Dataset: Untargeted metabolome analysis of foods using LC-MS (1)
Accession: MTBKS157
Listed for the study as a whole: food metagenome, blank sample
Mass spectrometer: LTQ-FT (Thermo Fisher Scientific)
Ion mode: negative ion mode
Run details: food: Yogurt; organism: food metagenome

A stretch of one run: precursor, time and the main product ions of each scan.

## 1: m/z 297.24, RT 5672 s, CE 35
170.094 (7)
182.980 (90)
184.018 (23)
196.959 (11)
197.941 (10)
226.135 (5)
233.210 (5)
253.318 (100)
262.019 (9)
269.122 (6)
279.212 (75)

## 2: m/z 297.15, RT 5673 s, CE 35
182.940 (66)
184.098 (15)
197.117 (11)
212.194 (6)
213.148 (4)
223.192 (6)
225.117 (8)
237.183 (7)
253.261 (100)
262.020 (8)
269.219 (4)
279.266 (49)

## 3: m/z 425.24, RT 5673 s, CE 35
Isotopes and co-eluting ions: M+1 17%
153.076 (12)
187.093 (12)
195.132 (13)
201.170 (6)
206.888 (8)
227.259 (14)
233.105 (7)
262.942 (9)
267.227 (9)
299.104 (15)
307.317 (19)
309.304 (10)
323.278 (23)
327.376 (16)
336.302 (5)
339.361 (36)
351.361 (12)
353.192 (39)
363.446 (90)
367.223 (12)
368.928 (9)
371.455 (18)
381.320 (59)
387.195 (16)
389.141 (42)
396.197 (7)
397.993 (37)
405.236 (8)
406.761 (89)
407.432 (100)
409.411 (13)

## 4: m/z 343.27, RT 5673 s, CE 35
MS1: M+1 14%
299.007 (7)
311.349 (5)
325.374 (100)
327.229 (5)

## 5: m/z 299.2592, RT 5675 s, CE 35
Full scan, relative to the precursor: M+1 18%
183.077 (4)
253.320 (38)
255.308 (12)
263.195 (6)
281.221 (100)
282.312 (7)
283.218 (5)

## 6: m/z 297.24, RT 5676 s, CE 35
182.918 (69)
184.083 (16)
197.093 (12)
197.922 (6)
209.153 (5)
212.018 (4)
223.267 (6)
225.195 (13)
226.167 (4)
233.268 (5)
251.291 (6)
253.291 (100)
262.003 (9)
279.270 (59)
279.982 (4)
281.108 (5)

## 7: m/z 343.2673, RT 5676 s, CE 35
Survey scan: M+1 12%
281.337 (9)
299.251 (5)
325.295 (100)
327.239 (8)

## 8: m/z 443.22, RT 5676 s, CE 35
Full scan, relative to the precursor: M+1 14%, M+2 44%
159.018 (6)
171.115 (11)
205.236 (10)
211.225 (6)
235.202 (6)
237.037 (5)
259.192 (10)
262.827 (6)
277.302 (6)
281.275 (4)
331.331 (8)
335.411 (27)
353.278 (38)
355.415 (6)
359.221 (12)
361.361 (4)
371.974 (5)
379.151 (7)
382.712 (6)
387.384 (100)
388.744 (17)
389.426 (45)
397.470 (14)
399.375 (9)
407.172 (5)
424.700 (34)
425.497 (37)

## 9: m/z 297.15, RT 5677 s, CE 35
170.026 (6)
183.035 (83)
184.036 (8)
197.025 (18)
198.161 (6)
209.134 (9)
225.215 (12)
233.287 (5)
253.200 (100)
262.003 (9)
279.315 (60)
281.331 (5)

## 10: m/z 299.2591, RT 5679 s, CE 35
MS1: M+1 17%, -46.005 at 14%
183.122 (7)
225.074 (7)
255.291 (14)
263.118 (6)
281.342 (100)
283.135 (6)

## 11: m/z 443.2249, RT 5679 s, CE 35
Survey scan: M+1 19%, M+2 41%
127.145 (7)
183.971 (5)
190.949 (6)
193.240 (5)
212.819 (5)
257.031 (9)
259.229 (6)
271.234 (6)
277.171 (9)
281.114 (11)
283.345 (9)
293.211 (17)
295.242 (6)
302.852 (7)
331.297 (6)
335.231 (29)
339.273 (7)
341.420 (11)
353.310 (40)
355.237 (28)
357.108 (4)
363.349 (18)
381.365 (9)
384.947 (5)
387.400 (100)
388.343 (11)
389.187 (25)
389.903 (5)
399.138 (39)
406.163 (9)
407.235 (41)
411.388 (20)
424.521 (46)
425.453 (100)

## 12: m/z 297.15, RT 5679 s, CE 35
183.002 (69)
183.951 (18)
197.058 (15)
203.222 (6)
225.193 (12)
233.217 (5)
235.010 (5)
237.180 (5)
253.278 (100)
261.254 (4)
261.949 (7)
269.303 (4)
279.264 (63)
297.153 (7)

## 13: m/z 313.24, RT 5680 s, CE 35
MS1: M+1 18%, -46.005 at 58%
184.929 (19)
249.155 (4)
251.288 (100)
253.053 (5)
269.216 (45)
294.308 (12)
295.202 (49)

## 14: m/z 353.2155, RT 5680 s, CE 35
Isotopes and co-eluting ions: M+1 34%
259.231 (12)
307.233 (4)
309.219 (9)
325.696 (6)
334.752 (5)
335.360 (100)
337.167 (26)

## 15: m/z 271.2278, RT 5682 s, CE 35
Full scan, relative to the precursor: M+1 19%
93.054 (9)
146.877 (6)
177.113 (16)
187.155 (5)
225.231 (92)
227.121 (97)
228.988 (6)
235.273 (17)
243.240 (14)
251.289 (12)
253.077 (100)

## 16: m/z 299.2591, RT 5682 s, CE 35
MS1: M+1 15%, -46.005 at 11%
184.893 (5)
199.209 (4)
254.225 (5)
255.218 (13)
263.924 (4)
281.291 (100)
282.277 (5)
283.221 (7)

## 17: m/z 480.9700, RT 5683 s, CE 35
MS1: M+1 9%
169.005 (33)
170.031 (27)
183.054 (30)
210.852 (19)
215.044 (12)
218.964 (46)
220.172 (9)
230.997 (16)
232.861 (17)
270.886 (7)
281.206 (25)
282.146 (100)
323.307 (19)
331.113 (7)
331.988 (8)
338.363 (16)
349.146 (8)
351.378 (7)
367.422 (8)
381.418 (8)
392.196 (9)
410.853 (20)
414.333 (22)
423.467 (20)
426.441 (10)
427.135 (14)
437.470 (43)
438.519 (65)
439.691 (19)
443.170 (9)
445.792 (33)
449.228 (10)
451.087 (17)
452.133 (28)
464.490 (52)
468.378 (9)

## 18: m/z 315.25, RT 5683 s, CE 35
253.247 (23)
269.118 (6)
271.285 (7)
297.238 (100)

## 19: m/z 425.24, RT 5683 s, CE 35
231.231 (7)
277.233 (6)
345.412 (18)
351.703 (5)
353.375 (14)
357.362 (26)
363.434 (15)
365.171 (11)
366.211 (14)
367.727 (6)
371.037 (10)
381.299 (80)
390.242 (14)
405.292 (7)
407.346 (100)
408.834 (11)

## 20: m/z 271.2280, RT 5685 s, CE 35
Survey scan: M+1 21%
176.828 (10)
179.032 (4)
211.088 (15)
225.258 (56)
229.077 (10)
241.197 (5)
243.275 (5)
253.200 (100)
255.274 (24)

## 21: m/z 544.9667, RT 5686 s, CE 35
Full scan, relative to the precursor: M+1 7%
481.120 (100)

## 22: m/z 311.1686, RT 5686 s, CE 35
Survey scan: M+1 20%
170.079 (6)
183.054 (100)
183.982 (19)
197.207 (4)
198.050 (7)
210.992 (5)
247.127 (8)
249.231 (9)
267.313 (11)
293.245 (23)

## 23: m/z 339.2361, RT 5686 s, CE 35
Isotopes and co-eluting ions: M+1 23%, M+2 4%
183.047 (58)
183.991 (7)
197.005 (6)
198.106 (4)
275.237 (11)
293.114 (5)
295.280 (13)
311.284 (4)
321.293 (100)
323.365 (11)

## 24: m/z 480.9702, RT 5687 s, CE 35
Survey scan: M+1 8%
168.985 (61)
169.946 (13)
179.213 (7)
219.068 (20)
228.848 (7)
233.863 (5)
280.969 (100)
282.047 (68)
311.282 (13)
330.999 (48)
332.103 (24)
333.223 (13)
348.959 (5)
354.317 (10)
355.015 (13)
368.276 (5)
375.283 (23)
379.124 (5)
384.356 (9)
390.022 (20)
395.228 (11)
413.858 (5)
419.313 (33)
423.374 (33)
424.372 (8)
435.314 (14)
436.194 (60)
437.410 (43)
438.406 (51)
445.115 (20)
446.293 (67)
447.372 (17)
453.658 (9)
455.320 (13)
463.278 (84)
464.420 (37)

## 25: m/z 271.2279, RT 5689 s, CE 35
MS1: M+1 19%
92.869 (5)
209.268 (8)
212.974 (7)
225.180 (57)
226.759 (34)
228.982 (5)
235.179 (30)
241.274 (8)
243.018 (11)
253.143 (100)
253.786 (6)
255.225 (20)
257.122 (12)

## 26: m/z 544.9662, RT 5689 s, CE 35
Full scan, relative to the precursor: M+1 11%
481.134 (100)

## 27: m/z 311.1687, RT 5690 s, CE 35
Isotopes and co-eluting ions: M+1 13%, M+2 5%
182.984 (100)
184.008 (20)
197.120 (11)
249.211 (8)
267.237 (11)
293.199 (24)

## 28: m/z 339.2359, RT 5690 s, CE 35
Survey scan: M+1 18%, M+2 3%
169.970 (6)
183.012 (49)
184.008 (8)
196.946 (6)
271.267 (14)
275.215 (6)
295.212 (11)
321.254 (100)
323.301 (14)

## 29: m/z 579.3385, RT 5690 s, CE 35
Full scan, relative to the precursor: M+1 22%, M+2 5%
227.269 (68)
228.954 (11)
256.938 (28)
278.220 (11)
324.125 (10)
325.261 (14)
340.306 (15)
353.267 (14)
379.185 (14)
389.251 (33)
401.378 (12)
413.136 (20)
422.158 (14)
463.403 (31)
466.246 (11)
477.434 (15)
479.053 (11)
483.182 (27)
492.352 (32)
493.600 (35)
507.349 (56)
512.222 (19)
516.781 (25)
519.557 (18)
523.238 (26)
531.221 (39)
533.189 (58)
534.636 (40)
535.288 (43)
536.644 (10)
538.075 (41)
543.355 (25)
560.561 (43)
561.391 (86)
562.459 (100)
563.358 (75)

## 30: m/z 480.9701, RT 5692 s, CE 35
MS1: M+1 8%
168.882 (29)
218.995 (32)
231.061 (9)
281.121 (100)
331.073 (70)
383.281 (8)
437.466 (16)
449.361 (4)
463.206 (30)

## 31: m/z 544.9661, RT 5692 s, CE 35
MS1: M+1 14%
481.014 (100)

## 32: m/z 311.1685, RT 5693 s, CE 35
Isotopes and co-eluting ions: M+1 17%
170.021 (8)
183.015 (100)
184.054 (20)
196.990 (9)
239.214 (4)
247.183 (7)
293.157 (32)

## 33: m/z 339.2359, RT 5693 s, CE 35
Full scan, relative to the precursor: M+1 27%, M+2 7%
169.986 (6)
182.967 (60)
184.114 (12)
197.088 (6)
271.077 (15)
295.103 (8)
311.116 (6)
321.293 (100)
323.324 (16)

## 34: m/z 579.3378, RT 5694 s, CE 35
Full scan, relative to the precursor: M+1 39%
224.911 (6)
250.985 (21)
254.128 (10)
254.952 (7)
290.226 (13)
299.083 (31)
323.198 (8)
339.412 (30)
384.388 (9)
396.099 (15)
405.866 (8)
410.447 (7)
434.859 (4)
445.319 (13)
447.853 (10)
468.440 (18)
478.074 (12)
481.555 (24)
498.737 (15)
506.396 (15)
507.369 (28)
511.594 (4)
517.714 (11)
519.397 (7)
522.562 (13)
525.002 (27)
533.367 (28)
535.821 (35)
536.848 (15)
541.454 (17)
543.197 (29)
558.593 (8)
559.378 (19)
561.536 (100)
562.890 (16)

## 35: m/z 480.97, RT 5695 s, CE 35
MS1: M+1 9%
168.949 (47)
219.047 (24)
220.087 (6)
231.043 (6)
281.046 (100)
282.169 (4)
331.003 (79)
419.514 (5)
436.375 (11)
462.792 (17)

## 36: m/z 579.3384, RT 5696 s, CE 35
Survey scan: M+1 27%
249.294 (8)
253.043 (8)
282.972 (5)
317.380 (12)
323.081 (5)
325.339 (42)
383.369 (11)
385.203 (16)
387.310 (4)
389.407 (8)
393.092 (6)
407.297 (17)
417.451 (6)
434.391 (5)
447.253 (23)
466.563 (16)
467.406 (5)
477.324 (20)
492.036 (5)
493.311 (33)
497.294 (8)
505.579 (7)
517.991 (37)
520.099 (9)
520.982 (9)
521.622 (8)
523.168 (20)
525.584 (11)
533.380 (100)
535.563 (36)
536.369 (48)
541.377 (6)
543.555 (24)
550.379 (6)
560.510 (17)
561.236 (37)

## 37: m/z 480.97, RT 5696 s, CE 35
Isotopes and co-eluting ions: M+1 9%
139.939 (7)
168.936 (54)
184.862 (22)
201.056 (12)
210.797 (16)
219.076 (13)
220.141 (17)
230.224 (7)
238.161 (16)
276.127 (31)
281.079 (24)
282.208 (17)
313.021 (8)
331.041 (16)
332.015 (32)
337.090 (7)
339.173 (6)
364.321 (9)
376.406 (18)
384.190 (23)
414.685 (9)
419.467 (11)
421.200 (28)
435.510 (64)
436.262 (28)
437.256 (100)
438.441 (33)
440.431 (12)
445.399 (31)
450.246 (34)
452.237 (9)
453.495 (9)
463.205 (50)
464.308 (78)
465.224 (27)
467.783 (7)

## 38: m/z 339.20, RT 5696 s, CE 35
183.013 (70)
184.068 (7)
197.125 (7)
275.198 (4)
295.247 (8)
321.326 (100)
323.315 (17)

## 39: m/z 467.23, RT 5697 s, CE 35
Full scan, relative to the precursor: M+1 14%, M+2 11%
449.333 (100)
450.349 (25)

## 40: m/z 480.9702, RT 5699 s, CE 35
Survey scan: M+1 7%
169.020 (40)
218.926 (28)
231.069 (11)
281.101 (100)
330.395 (8)
331.129 (64)
418.783 (6)
419.701 (6)
435.222 (6)
449.451 (13)
462.364 (5)
463.439 (29)
